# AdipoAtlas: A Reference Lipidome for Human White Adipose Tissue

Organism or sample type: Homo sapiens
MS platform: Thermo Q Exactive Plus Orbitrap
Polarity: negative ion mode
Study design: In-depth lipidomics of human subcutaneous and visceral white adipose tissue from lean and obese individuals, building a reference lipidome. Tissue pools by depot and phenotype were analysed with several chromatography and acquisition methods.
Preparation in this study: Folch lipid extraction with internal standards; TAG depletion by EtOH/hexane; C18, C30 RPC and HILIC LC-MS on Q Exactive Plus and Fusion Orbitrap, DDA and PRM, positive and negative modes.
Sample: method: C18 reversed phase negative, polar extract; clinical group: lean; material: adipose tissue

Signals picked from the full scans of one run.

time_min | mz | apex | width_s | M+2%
23.28 | 112.986 | 6.9e6 | 2 | -
23.34 | 112.985 | 6.9e6 | 3 | -
23.36 | 212.075 | 1.6e6 | 16 | -
23.39 | 112.986 | 6.9e6 | 2 | -
23.40 | 112.985 | 7.1e6 | 3 | -
23.47 | 112.985 | 6.9e6 | 2 | -
23.59 | 112.985 | 7.0e6 | 6 | -
23.78 | 112.985 | 7.2e6 | 8 | -
23.81 | 132.868 | 1.4e6 | 3 | -
23.84 | 112.985 | 7.0e6 | 4 | -
23.89 | 316.948 | 2.4e6 | 14 | -
23.98 | 112.985 | 7.2e6 | 9 | -
23.98 | 316.948 | 2.6e6 | 10 | -
24.13 | 112.985 | 7.4e6 | 3 | -
24.14 | 212.075 | 1.7e6 | 73 | -
24.20 | 112.985 | 7.8e6 | 6 | -
24.20 | 158.978 | 1.3e6 | 12 | -
24.27 | 112.986 | 7.3e6 | 2 | -
24.38 | 112.985 | 7.2e6 | 3 | -
24.40 | 158.978 | 1.2e6 | 9 | -
24.47 | 158.978 | 1.3e6 | 4 | -
24.48 | 112.985 | 7.4e6 | 8 | -
24.48 | 316.948 | 2.8e6 | 35 | -
24.52 | 132.868 | 1.5e6 | 3 | -
24.55 | 112.985 | 7.4e6 | 3 | -
24.56 | 132.868 | 1.6e6 | 2 | -
24.59 | 112.985 | 7.5e6 | 3 | -
24.61 | 158.978 | 1.3e6 | 7 | -
24.66 | 158.978 | 1.3e6 | 3 | -
24.70 | 212.075 | 1.8e6 | 12 | -
24.71 | 112.985 | 7.7e6 | 3 | -
24.73 | 112.985 | 7.6e6 | 3 | -
24.80 | 112.985 | 7.4e6 | 2 | -
24.84 | 112.985 | 7.6e6 | 6 | -
24.86 | 158.978 | 1.4e6 | 24 | -
24.90 | 212.075 | 1.7e6 | 9 | -
25.01 | 132.868 | 1.7e6 | 2 | -
25.03 | 132.868 | 1.7e6 | 3 | -
25.05 | 112.985 | 7.3e6 | 3 | -
25.23 | 112.985 | 7.2e6 | 2 | -
25.26 | 212.075 | 1.6e6 | 16 | -
25.26 | 158.978 | 1.4e6 | 18 | -
25.29 | 112.985 | 7.3e6 | 6 | -
25.31 | 212.075 | 1.6e6 | 4 | -
25.40 | 112.985 | 7.3e6 | 4 | -
25.43 | 112.985 | 7.2e6 | 2 | -
25.50 | 112.985 | 7.5e6 | 5 | -
25.55 | 158.978 | 1.4e6 | 19 | -
25.61 | 112.986 | 7.3e6 | 2 | -
25.64 | 112.986 | 7.2e6 | 3 | -
25.64 | 132.868 | 1.7e6 | 3 | -
25.69 | 112.985 | 7.6e6 | 6 | -
25.70 | 132.868 | 1.9e6 | 3 | -
25.72 | 316.948 | 3.0e6 | 66 | -
25.75 | 112.985 | 7.5e6 | 3 | -
25.80 | 132.868 | 2.0e6 | 3 | -
25.88 | 212.075 | 1.7e6 | 29 | -
25.96 | 316.948 | 3.0e6 | 8 | -
26.02 | 112.985 | 7.6e6 | 18 | -
26.02 | 316.948 | 3.1e6 | 4 | -
26.05 | 132.868 | 2.0e6 | 5 | -
26.11 | 112.985 | 7.6e6 | 5 | -
26.11 | 132.868 | 1.9e6 | 5 | -
26.13 | 112.986 | 7.3e6 | 2 | -
26.17 | 112.985 | 7.6e6 | 7 | -
26.21 | 212.075 | 1.6e6 | 20 | -
26.28 | 132.868 | 1.9e6 | 2 | -
26.33 | 132.868 | 2.1e6 | 15 | -
26.37 | 316.948 | 2.9e6 | 24 | -
26.38 | 112.985 | 7.7e6 | 12 | -
26.42 | 212.075 | 1.5e6 | 6 | -
26.44 | 132.868 | 2.1e6 | 6 | -
26.46 | 112.986 | 7.6e6 | 2 | -
26.48 | 212.075 | 1.7e6 | 2 | -
26.49 | 132.868 | 2.1e6 | 4 | -
26.56 | 212.075 | 1.6e6 | 5 | -
26.57 | 112.985 | 7.4e6 | 6 | -
26.59 | 132.868 | 2.2e6 | 12 | -
26.73 | 112.985 | 7.4e6 | 8 | -
26.77 | 112.985 | 7.5e6 | 10 | -
26.78 | 212.075 | 1.6e6 | 13 | -
26.84 | 132.868 | 2.0e6 | 3 | -
26.89 | 212.075 | 1.5e6 | 4 | -
26.93 | 132.868 | 2.2e6 | 5 | -
26.94 | 212.075 | 1.5e6 | 7 | -
26.96 | 112.985 | 7.6e6 | 7 | -
27.18 | 132.868 | 2.4e6 | 10 | -
27.19 | 212.075 | 1.7e6 | 12 | -
27.24 | 112.986 | 7.2e6 | 2 | -
27.24 | 132.868 | 2.2e6 | 3 | -
27.30 | 132.868 | 2.5e6 | 6 | -
27.33 | 112.985 | 7.5e6 | 3 | -
27.38 | 212.075 | 1.6e6 | 17 | -
27.44 | 132.868 | 2.9e6 | 8 | -
27.45 | 384.935 | 2.2e6 | 341 | -
27.45 | 134.865 | 1.5e6 | 15 | -
27.46 | 112.985 | 8.5e6 | 6 | -
27.46 | 248.960 | 3.9e6 | 350 | -
27.46 | 316.948 | 3.5e6 | 63 | -
27.46 | 452.923 | 2.2e6 | 199 | -
27.46 | 520.910 | 1.7e6 | 162 | 4
27.46 | 180.973 | 1.2e6 | 359 | -
27.47 | 132.868 | 3.6e6 | 3 | -
27.48 | 134.865 | 3.4e6 | 3 | -
27.49 | 362.941 | 1.3e6 | 7 | 15
27.50 | 132.868 | 7.0e6 | 3 | -
27.50 | 158.978 | 3.7e6 | 6 | 14
27.50 | 226.966 | 1.6e6 | 6 | 15
27.51 | 174.956 | 1.1e7 | 5 | -
27.51 | 378.918 | 1.7e6 | 18 | 2
27.52 | 232.764 | 3.1e6 | 2 | -
27.52 | 242.943 | 2.8e6 | 8 | 2
27.52 | 230.766 | 1.8e6 | 2 | -
27.52 | 310.931 | 1.5e6 | 8 | 2
27.53 | 136.863 | 2.3e6 | 5 | -
27.54 | 234.761 | 3.4e6 | 4 | -
27.54 | 440.889 | 2.0e6 | 5 | 2
27.55 | 304.914 | 6.5e6 | 2 | -
27.55 | 196.805 | 2.0e6 | 2 | -
27.55 | 288.936 | 1.9e6 | 6 | 13
27.55 | 372.901 | 1.8e6 | 9 | 2
27.57 | 304.914 | 7.2e6 | 5 | 2
27.57 | 502.859 | 1.6e6 | 9 | 2
27.58 | 198.803 | 2.7e6 | 12 | -
27.58 | 196.805 | 2.3e6 | 4 | -
27.58 | 108.935 | 2.3e6 | 4 | -
27.59 | 174.956 | 2.3e7 | 5 | 1
27.59 | 212.075 | 1.4e6 | 3 | -
27.61 | 434.872 | 2.1e6 | 9 | -
27.61 | 212.075 | 1.4e6 | 3 | -
27.63 | 146.961 | 1.6e6 | 11 | 2
27.64 | 196.805 | 2.0e6 | 6 | -
27.66 | 162.844 | 2.6e6 | 7 | -
27.66 | 172.873 | 1.3e6 | 4 | -
27.68 | 108.935 | 3.5e6 | 2 | 11
27.68 | 164.842 | 1.9e6 | 21 | -
27.69 | 108.935 | 3.8e6 | 2 | 50
27.69 | 172.873 | 1.4e6 | 2 | -
27.69 | 130.881 | 1.3e6 | 16 | -
27.70 | 128.883 | 1.5e6 | 15 | -
27.72 | 172.873 | 1.5e6 | 10 | -
27.73 | 174.871 | 1.4e6 | 16 | -
27.74 | 108.935 | 4.0e6 | 8 | -
27.75 | 108.935 | 3.9e6 | 2 | -
27.75 | 110.934 | 2.0e6 | 7 | -
27.87 | 110.934 | 1.5e6 | 5 | -
27.87 | 108.935 | 3.3e6 | 4 | -
27.94 | 108.935 | 2.4e6 | 12 | -
28.09 | 132.868 | 1.3e6 | 4 | -
28.16 | 132.868 | 1.4e6 | 4 | -
28.26 | 132.868 | 1.6e6 | 8 | -
28.44 | 232.764 | 2.0e6 | 94 | -
28.45 | 234.761 | 1.3e6 | 78 | -
28.49 | 132.868 | 1.9e6 | 3 | -
28.51 | 132.868 | 2.0e6 | 5 | -
28.62 | 132.868 | 2.0e6 | 2 | -
28.64 | 132.868 | 2.1e6 | 3 | -
28.68 | 132.868 | 2.2e6 | 3 | -
28.71 | 132.868 | 2.1e6 | 3 | -
28.81 | 132.868 | 2.1e6 | 4 | -
28.85 | 132.868 | 2.2e6 | 3 | -
28.86 | 112.985 | 1.3e6 | 9 | -
28.90 | 112.985 | 1.2e6 | 2 | -
28.92 | 112.985 | 1.2e6 | 6 | -
28.98 | 112.985 | 1.3e6 | 5 | -
29.02 | 132.868 | 2.2e6 | 6 | -
29.09 | 132.868 | 2.2e6 | 10 | -
29.18 | 112.985 | 1.2e6 | 5 | -
29.19 | 132.868 | 2.1e6 | 2 | -
29.21 | 132.868 | 2.1e6 | 4 | -
29.21 | 112.985 | 1.3e6 | 4 | -
29.25 | 112.986 | 1.2e6 | 3 | -
29.36 | 132.868 | 2.1e6 | 4 | -
29.38 | 212.075 | 1.3e6 | 17 | -
29.39 | 134.865 | 1.9e6 | 185 | -
29.39 | 112.985 | 1.3e6 | 4 | -
29.40 | 132.868 | 2.1e6 | 8 | -
29.45 | 112.985 | 1.3e6 | 6 | -
29.49 | 132.868 | 2.0e6 | 2 | -
29.51 | 112.985 | 1.2e6 | 2 | -
29.54 | 112.985 | 1.3e6 | 5 | -
29.72 | 112.985 | 1.3e6 | 13 | -
29.73 | 132.868 | 2.0e6 | 3 | -
29.76 | 132.868 | 2.0e6 | 5 | -
29.87 | 112.986 | 1.2e6 | 3 | -
29.88 | 132.868 | 2.1e6 | 10 | -
30.06 | 112.985 | 1.3e6 | 4 | -
30.10 | 132.868 | 2.0e6 | 4 | -
30.14 | 132.868 | 2.0e6 | 7 | -
30.18 | 112.985 | 1.3e6 | 9 | -
30.36 | 132.868 | 2.0e6 | 9 | -
30.42 | 112.985 | 1.3e6 | 4 | -
30.42 | 132.868 | 1.9e6 | 4 | -
30.51 | 112.986 | 1.3e6 | 5 | -
30.55 | 112.985 | 1.3e6 | 9 | -
30.55 | 132.868 | 2.0e6 | 6 | -
30.65 | 132.868 | 2.0e6 | 4 | -
30.69 | 132.868 | 1.9e6 | 8 | -
30.69 | 212.075 | 1.3e6 | 148 | -
30.70 | 132.868 | 1.8e6 | 2 | -
30.77 | 112.986 | 1.3e6 | 8 | -
30.85 | 112.986 | 1.3e6 | 5 | -
30.87 | 132.868 | 1.9e6 | 13 | -
30.95 | 112.985 | 1.3e6 | 3 | -
31.09 | 132.868 | 1.9e6 | 6 | -
31.13 | 112.985 | 1.3e6 | 4 | -
31.19 | 132.868 | 1.9e6 | 6 | -
31.20 | 112.985 | 1.3e6 | 9 | -
31.34 | 112.985 | 1.3e6 | 5 | -
31.37 | 132.868 | 1.9e6 | 3 | -
31.38 | 132.868 | 1.8e6 | 5 | -
31.43 | 112.985 | 1.4e6 | 8 | -
31.47 | 132.868 | 1.9e6 | 6 | -
31.65 | 132.868 | 1.8e6 | 5 | -
31.75 | 206.973 | 1.2e6 | 107 | -
31.76 | 112.985 | 1.3e6 | 6 | -
31.79 | 132.868 | 1.8e6 | 4 | -
31.82 | 112.985 | 1.3e6 | 5 | -
31.84 | 112.986 | 1.3e6 | 2 | -
31.88 | 112.985 | 1.3e6 | 3 | -
31.90 | 112.986 | 1.3e6 | 2 | -
31.90 | 206.973 | 1.2e6 | 6 | -
31.95 | 112.986 | 1.3e6 | 3 | -
31.96 | 132.868 | 1.8e6 | 6 | -
32.05 | 132.868 | 1.8e6 | 8 | -
32.05 | 212.075 | 1.3e6 | 26 | -
32.05 | 206.973 | 1.3e6 | 15 | -
32.24 | 112.986 | 1.3e6 | 2 | -
32.27 | 132.868 | 1.9e6 | 7 | -
32.28 | 178.978 | 2.4e6 | 224 | -
32.32 | 112.985 | 1.3e6 | 17 | -
32.46 | 132.868 | 1.8e6 | 7 | -
32.53 | 132.868 | 1.8e6 | 6 | -
32.58 | 132.868 | 1.9e6 | 8 | -
32.62 | 134.865 | 1.2e6 | 64 | -
32.69 | 132.868 | 1.8e6 | 7 | -
32.86 | 112.985 | 1.3e6 | 8 | -
32.93 | 178.978 | 2.5e6 | 90 | -
32.93 | 132.868 | 1.8e6 | 5 | -
32.93 | 112.986 | 1.3e6 | 6 | -
32.98 | 132.868 | 1.8e6 | 5 | -
32.98 | 206.973 | 1.3e6 | 72 | -
33.00 | 112.986 | 1.3e6 | 2 | -
33.04 | 112.986 | 1.3e6 | 2 | -
33.10 | 112.985 | 1.3e6 | 4 | -
33.24 | 132.868 | 1.8e6 | 6 | -
33.29 | 112.986 | 1.2e6 | 2 | -
33.42 | 112.985 | 1.3e6 | 4 | -
33.43 | 132.868 | 1.6e6 | 5 | -
33.47 | 206.973 | 1.2e6 | 9 | -
33.60 | 112.985 | 1.3e6 | 11 | -
33.61 | 174.956 | 3.0e6 | 130 | -
33.66 | 132.868 | 1.8e6 | 2 | -
33.74 | 112.985 | 1.3e6 | 9 | -
33.83 | 132.868 | 1.6e6 | 6 | -
33.85 | 212.075 | 1.4e6 | 102 | -
33.87 | 112.985 | 1.3e6 | 5 | -
33.91 | 112.985 | 1.3e6 | 7 | -
33.96 | 132.868 | 1.8e6 | 7 | -
33.96 | 206.973 | 1.3e6 | 26 | -
